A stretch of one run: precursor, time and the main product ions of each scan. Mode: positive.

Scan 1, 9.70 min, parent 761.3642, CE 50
#mz, I(rel)
164.880, 89
256.055, 91
403.295, 93
523.096, 100
584.703, 92

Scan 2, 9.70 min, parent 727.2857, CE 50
#mz, I(rel)
239.106, 100
261.073, 79
262.922, 68
355.945, 71
457.322, 85

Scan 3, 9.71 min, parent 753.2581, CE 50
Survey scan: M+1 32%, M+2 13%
#mz, I(rel)
142.828, 10
155.909, 9
277.061, 100
278.065, 12
279.060, 80
285.155, 11
389.281, 10
700.908, 12

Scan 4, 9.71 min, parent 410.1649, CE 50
#mz, I(rel)
81.099, 23
135.866, 23
187.901, 21
239.104, 100

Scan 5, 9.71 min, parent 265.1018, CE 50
#mz, I(rel)
58.399, 8
65.374, 8
114.072, 15
171.751, 9
228.415, 9
228.438, 11
247.091, 100

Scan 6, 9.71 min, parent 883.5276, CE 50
#mz, I(rel)
94.110, 80
252.472, 90
258.537, 81
278.661, 80
540.133, 100

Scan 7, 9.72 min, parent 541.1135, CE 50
#mz, I(rel)
62.050, 8
272.969, 10
303.016, 100
507.117, 9
520.378, 8
541.120, 14

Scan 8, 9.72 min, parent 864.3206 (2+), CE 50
#mz, I(rel)
167.340, 18
198.628, 18
261.088, 100
266.478, 17
277.063, 43
297.739, 19
331.799, 21
500.440, 18
633.648, 21
1025.301, 22
1123.174, 18
1562.206, 19

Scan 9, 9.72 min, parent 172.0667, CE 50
#mz, I(rel)
40.532, 43
60.057, 82
71.288, 34
77.027, 100
117.684, 37
126.101, 64

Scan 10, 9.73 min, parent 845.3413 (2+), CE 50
#mz, I(rel)
239.106, 100
261.088, 67
376.534, 11
499.180, 12
1027.464, 11

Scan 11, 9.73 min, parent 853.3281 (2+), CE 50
#mz, I(rel)
152.977, 4
239.106, 100
277.061, 42
284.555, 4
478.191, 4
515.151, 6
565.521, 4
1185.871, 4
1239.738, 4
1279.369, 5

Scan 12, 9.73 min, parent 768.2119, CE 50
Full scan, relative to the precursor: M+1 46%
#mz, I(rel)
112.099, 16
127.123, 17
157.134, 40
215.814, 16
233.976, 25
239.014, 17
243.795, 17
262.007, 100
263.849, 19
292.024, 57
293.023, 40
448.146, 29
500.105, 23
530.124, 37
739.041, 17

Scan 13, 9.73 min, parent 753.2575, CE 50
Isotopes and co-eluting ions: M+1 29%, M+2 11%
#mz, I(rel)
139.855, 11
228.969, 13
277.061, 98
278.065, 28
279.060, 100
723.303, 12

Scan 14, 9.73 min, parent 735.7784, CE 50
#mz, I(rel)
239.106, 100
277.053, 76
278.052, 24
436.048, 26
515.152, 27
651.640, 24
733.020, 24

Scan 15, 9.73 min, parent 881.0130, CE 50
#mz, I(rel)
134.993, 98
192.017, 91
267.256, 100
747.556, 100
878.245, 98

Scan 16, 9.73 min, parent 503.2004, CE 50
#mz, I(rel)
114.073, 10
239.105, 38
247.092, 100
265.102, 10
325.221, 6

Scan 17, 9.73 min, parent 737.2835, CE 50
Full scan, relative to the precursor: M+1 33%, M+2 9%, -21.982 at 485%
#mz, I(rel)
157.134, 12
261.088, 100
262.090, 65
263.085, 44
264.087, 22
352.886, 7
613.237, 7
724.679, 7

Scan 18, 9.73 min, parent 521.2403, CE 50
#mz, I(rel)
84.321, 90
149.538, 85
186.670, 94
205.107, 89
283.069, 100
301.673, 91

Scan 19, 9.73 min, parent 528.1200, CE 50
#mz, I(rel)
57.341, 34
130.476, 36
157.132, 40
228.427, 55
260.011, 100
291.031, 83

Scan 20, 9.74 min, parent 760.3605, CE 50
#mz, I(rel)
119.130, 25
239.106, 100
443.485, 29
739.548, 26

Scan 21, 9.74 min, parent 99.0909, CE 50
#mz, I(rel)
62.608, 100
66.794, 84
89.277, 80

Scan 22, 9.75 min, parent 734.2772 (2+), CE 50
#mz, I(rel)
164.203, 6
172.987, 6
183.841, 6
228.427, 7
239.106, 100
277.052, 60
295.062, 10
318.081, 8
515.151, 79
1360.489, 7

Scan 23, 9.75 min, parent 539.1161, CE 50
#mz, I(rel)
128.095, 12
270.973, 8
299.004, 9
301.019, 100
539.118, 17

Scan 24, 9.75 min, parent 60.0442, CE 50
#mz, I(rel)
43.018, 34
60.044, 100

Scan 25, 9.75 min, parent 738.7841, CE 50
#mz, I(rel)
157.133, 5
261.088, 100
262.091, 41
263.085, 12

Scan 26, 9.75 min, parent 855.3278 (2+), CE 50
#mz, I(rel)
151.176, 18
154.059, 18
190.381, 17
214.531, 18
239.106, 100
240.108, 28
247.595, 18
273.246, 19
277.061, 39
474.978, 18
617.184, 24
636.629, 19

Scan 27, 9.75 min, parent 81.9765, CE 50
#mz, I(rel)
43.653, 100
75.348, 96

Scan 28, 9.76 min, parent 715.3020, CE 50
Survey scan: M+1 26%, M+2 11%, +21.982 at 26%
#mz, I(rel)
88.076, 4
131.118, 10
152.038, 3
239.106, 100

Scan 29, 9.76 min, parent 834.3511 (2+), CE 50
#mz, I(rel)
239.106, 100
239.137, 5
240.107, 5
477.203, 4

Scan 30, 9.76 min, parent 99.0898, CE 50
#mz, I(rel)
49.213, 84
51.206, 94
60.657, 86
76.167, 90
78.686, 100

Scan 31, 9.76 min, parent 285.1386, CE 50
#mz, I(rel)
68.624, 26
89.367, 24
106.724, 25
228.419, 25
236.653, 23
239.106, 28
240.109, 100
241.103, 71

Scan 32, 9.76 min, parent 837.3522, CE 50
#mz, I(rel)
136.921, 72
181.096, 63
222.130, 64
261.092, 100
464.844, 67

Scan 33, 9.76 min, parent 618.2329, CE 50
#mz, I(rel)
261.088, 94
406.270, 76
431.687, 72
557.081, 100

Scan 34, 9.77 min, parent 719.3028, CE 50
#mz, I(rel)
83.022, 20
88.076, 23
218.927, 21
239.107, 100
240.108, 49
241.104, 71
592.790, 26

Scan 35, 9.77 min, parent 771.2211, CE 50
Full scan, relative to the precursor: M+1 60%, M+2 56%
#mz, I(rel)
264.979, 4
293.010, 5
295.025, 100
336.053, 6
533.123, 21

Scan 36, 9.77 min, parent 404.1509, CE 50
#mz, I(rel)
53.328, 22
59.423, 20
93.682, 20
210.104, 20
239.106, 100
312.691, 20

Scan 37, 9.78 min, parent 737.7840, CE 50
#mz, I(rel)
157.133, 4
261.088, 100
262.091, 5

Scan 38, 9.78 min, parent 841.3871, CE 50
#mz, I(rel)
90.540, 93
128.795, 89
206.980, 100

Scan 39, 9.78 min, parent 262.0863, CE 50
#mz, I(rel)
57.365, 46
66.450, 52
74.158, 42
119.443, 44
128.912, 53
138.691, 49
158.137, 100
250.697, 45

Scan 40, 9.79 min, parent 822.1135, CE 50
#mz, I(rel)
147.398, 100
185.383, 81
284.352, 86

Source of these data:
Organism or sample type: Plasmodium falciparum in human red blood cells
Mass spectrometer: Thermo Orbitrap Exploris 240
Material: red blood cells
Dose: 41 µM
Strain: PfD7-GFP
Time: 12 h
Health: infected
Run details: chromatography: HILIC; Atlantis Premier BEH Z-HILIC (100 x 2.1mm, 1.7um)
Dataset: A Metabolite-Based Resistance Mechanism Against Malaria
